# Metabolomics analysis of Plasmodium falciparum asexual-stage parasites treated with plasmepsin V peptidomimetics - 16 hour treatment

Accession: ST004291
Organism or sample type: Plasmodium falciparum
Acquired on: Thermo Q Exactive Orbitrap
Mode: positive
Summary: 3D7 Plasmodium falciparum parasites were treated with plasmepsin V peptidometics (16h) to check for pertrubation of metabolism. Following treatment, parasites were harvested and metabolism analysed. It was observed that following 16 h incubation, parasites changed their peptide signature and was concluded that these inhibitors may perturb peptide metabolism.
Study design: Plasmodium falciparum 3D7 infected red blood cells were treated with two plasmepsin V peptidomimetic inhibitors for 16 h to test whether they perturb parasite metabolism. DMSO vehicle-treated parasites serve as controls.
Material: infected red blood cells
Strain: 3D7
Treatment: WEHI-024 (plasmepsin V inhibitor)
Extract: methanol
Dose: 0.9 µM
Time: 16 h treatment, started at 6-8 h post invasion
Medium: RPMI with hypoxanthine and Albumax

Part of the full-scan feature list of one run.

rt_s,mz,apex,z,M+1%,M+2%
221,783.501,9.1e4,-,-,-
221,624.554,8.8e4,-,-,-
221,411.155,6.1e4,-,-,-
222,617.510,3.9e5,1,54,-
222,641.301,3.4e5,-,-,-
222,584.524,2.2e5,-,-,-
222,934.785,2.0e5,-,-,-
222,800.548,1.9e5,-,-,-
222,639.494,1.7e5,-,-,-
222,371.162,1.7e5,-,-,-
222,665.510,1.6e5,-,-,-
222,854.571,1.6e5,-,-,-
222,615.495,1.5e5,-,-,-
222,626.570,1.2e5,-,-,-
223,86.951,3.8e5,-,-,-
223,586.540,3.3e5,1,31,-
223,669.333,3.1e5,-,-,-
223,608.524,3.0e5,-,-,-
223,684.553,2.7e5,1,60,-
223,339.289,2.6e5,-,-,-
223,697.364,2.5e5,-,-,-
223,620.596,2.3e5,-,-,-
223,1195.819,2.0e5,-,-,-
223,749.525,1.6e5,-,-,-
223,585.239,6.7e4,-,-,-
223,536.165,3.1e5,-,-,-
223,641.509,3.0e5,-,-,-
223,725.395,2.4e5,-,-,-
223,313.274,2.2e5,-,-,-
223,772.518,2.0e5,-,-,-
223,645.542,1.9e5,-,-,-
223,520.508,6.7e4,-,-,-
224,89.842,3.8e5,-,-,-
224,610.182,3.7e5,-,-,-
224,933.775,3.7e5,-,-,-
224,774.537,3.3e5,1,64,-
224,87.287,2.4e5,-,-,-
225,815.628,2.9e5,-,-,-
225,721.554,2.9e5,-,-,-
225,89.953,1.6e5,-,-,-
225,612.181,1.2e5,-,-,-
226,87.063,3.7e5,-,-,-
226,816.642,3.7e5,-,-,-
227,828.548,3.1e5,-,-,-
227,447.382,3.0e5,-,-,-
227,90.178,2.4e5,-,-,-
227,92.957,1.1e5,-,-,-
228,89.618,3.2e5,-,-,-
228,86.727,2.4e5,-,-,-
228,538.163,1.5e5,-,-,-
228,818.596,1.4e5,-,-,-
229,89.954,1.6e5,-,-,-
229,90.290,1.3e5,-,-,-
230,737.577,3.2e5,-,-,-
230,189.892,1.3e5,-,-,-
230,89.730,1.1e5,-,-,-
231,748.521,3.1e5,-,-,-
232,726.541,3.8e5,1,29,-
232,86.728,2.7e5,-,-,-
232,379.237,1.6e5,-,-,-
233,730.579,3.8e5,-,-,-
233,190.144,3.3e5,-,-,-
233,184.075,2.6e5,-,-,-
233,90.409,2.5e5,-,-,-
233,769.603,2.1e5,-,-,-
233,89.618,1.6e5,-,-,-
233,714.503,1.4e5,-,-,-
234,771.570,3.9e5,-,-,-
234,770.606,3.9e5,-,-,-
234,366.372,3.5e5,-,-,-
234,725.531,3.4e5,-,-,-
234,722.503,1.5e5,-,-,-
234,189.640,1.1e5,-,-,-
235,762.517,2.0e5,-,-,-
236,677.680,3.0e5,-,-,-
236,757.617,1.9e5,-,-,-
237,721.553,3.1e5,-,-,-
237,627.997,2.6e5,-,-,-
238,90.409,3.4e5,-,-,-
238,647.906,3.0e5,-,-,-
238,759.628,3.0e5,-,-,-
238,627.897,2.7e5,-,-,-
238,801.679,2.7e5,-,-,-
238,399.377,2.2e5,-,-,-
239,184.067,1.9e5,-,-,-
239,352.320,1.4e5,-,-,-
240,725.452,4.0e5,-,-,-
240,698.038,3.9e5,-,-,-
240,822.556,3.8e5,-,-,-
240,680.330,3.7e5,-,-,-
240,685.985,3.5e5,-,-,-
240,729.902,3.2e5,-,-,-
240,809.650,2.8e5,-,-,-
240,321.315,1.3e5,-,-,-
241,807.633,3.4e5,-,-,-
241,646.298,3.3e5,-,-,-
241,654.611,3.0e5,-,-,-
242,785.737,3.4e5,-,-,-
242,702.741,3.0e5,-,-,-
242,663.413,2.6e5,-,-,-
242,669.922,2.5e5,-,-,-
243,763.479,3.8e5,-,-,-
243,618.991,3.4e5,-,-,-
243,826.087,2.4e5,-,-,-
244,851.529,2.6e5,-,-,-
244,769.039,2.2e5,-,-,-
244,644.224,3.5e5,-,-,-
244,651.855,3.1e5,-,-,-
244,660.687,2.8e5,-,-,-
245,729.458,3.9e5,-,-,-
245,548.865,2.5e5,-,-,-
245,771.568,2.3e5,-,-,-
246,648.410,3.5e5,-,-,-
246,668.328,3.4e5,-,-,-
246,648.230,3.4e5,-,-,-
246,763.729,3.4e5,-,-,-
246,656.138,3.2e5,-,-,-
246,693.634,2.9e5,-,-,-
247,715.115,3.9e5,-,-,-
247,694.035,3.8e5,-,-,-
247,695.214,3.6e5,-,-,-
247,818.635,3.4e5,-,-,-
247,660.598,3.3e5,-,-,-
247,614.389,3.2e5,-,-,-
247,796.744,3.0e5,-,-,-
247,763.920,2.7e5,-,-,-
247,714.891,2.7e5,-,-,-
247,282.279,2.4e5,-,-,-
248,680.728,3.8e5,-,-,-
248,670.755,3.8e5,-,-,-
248,652.230,3.8e5,-,-,-
248,817.706,3.6e5,-,-,-
248,715.649,3.5e5,-,-,-
248,744.242,3.0e5,-,-,-
248,824.388,2.8e5,-,-,-
248,783.494,2.5e5,-,-,-
248,612.556,2.4e5,-,-,-
248,737.577,2.4e5,-,-,-
248,833.582,2.2e5,-,-,-
248,693.433,1.7e5,-,-,-
249,651.965,3.9e5,-,-,-
249,745.554,3.3e5,-,-,-
249,841.712,2.7e5,-,-,-
250,672.422,3.8e5,-,-,-
250,347.160,2.1e5,-,-,-
251,780.110,3.5e5,-,-,-
251,707.246,2.5e5,-,-,-
252,689.631,3.8e5,-,-,-
252,311.313,2.8e5,-,-,-
252,779.576,2.6e5,-,-,-
252,689.128,2.3e5,-,-,-
253,702.442,3.2e5,-,-,-
253,824.138,3.1e5,-,-,-
253,656.685,2.9e5,-,-,-
253,667.817,2.6e5,-,-,-
253,659.213,2.3e5,-,-,-
253,798.599,1.1e5,-,-,-
254,708.444,3.6e5,-,-,-
254,689.733,3.0e5,-,-,-
254,329.149,2.8e5,-,-,-
254,768.812,2.6e5,-,-,-
254,777.557,1.6e5,-,-,-
254,223.096,1.5e5,-,-,-
255,749.358,2.7e5,-,-,-
255,765.524,1.7e5,-,-,-
256,632.850,3.7e5,-,-,-
256,632.202,3.4e5,-,-,-
256,700.104,3.3e5,-,-,-
256,90.409,2.7e5,-,-,-
256,676.224,2.6e5,-,-,-
256,790.541,2.5e5,-,-,-
256,794.560,2.3e5,-,-,-
256,666.086,3.9e5,-,-,-
256,391.283,2.1e5,-,-,-
256,650.007,2.0e5,-,-,-
256,384.402,1.9e5,-,-,-
256,449.344,1.6e5,-,-,-
256,86.727,9.0e4,-,-,-
257,698.237,3.6e5,-,-,-
257,228.195,3.1e5,-,-,-
257,661.083,2.7e5,-,-,-
257,628.395,2.3e5,-,-,-
257,90.520,1.8e5,-,-,-
257,774.539,1.5e5,-,-,-
257,426.326,9.4e4,-,-,-
258,645.707,3.7e5,-,-,-
258,151.096,2.5e5,-,-,-
258,474.357,1.7e5,-,-,-
258,574.383,1.6e5,-,-,-
259,480.213,3.5e5,-,-,-
259,663.316,3.1e5,-,-,-
259,614.588,2.4e5,-,-,-
259,805.552,2.2e5,-,-,-
259,628.213,1.8e5,-,-,-
259,198.112,1.7e5,-,-,-
259,792.547,1.7e5,-,-,-
259,446.325,1.5e5,-,-,-
259,570.354,1.4e5,-,-,-
260,568.334,3.2e5,-,-,-
260,644.315,2.7e5,-,-,-
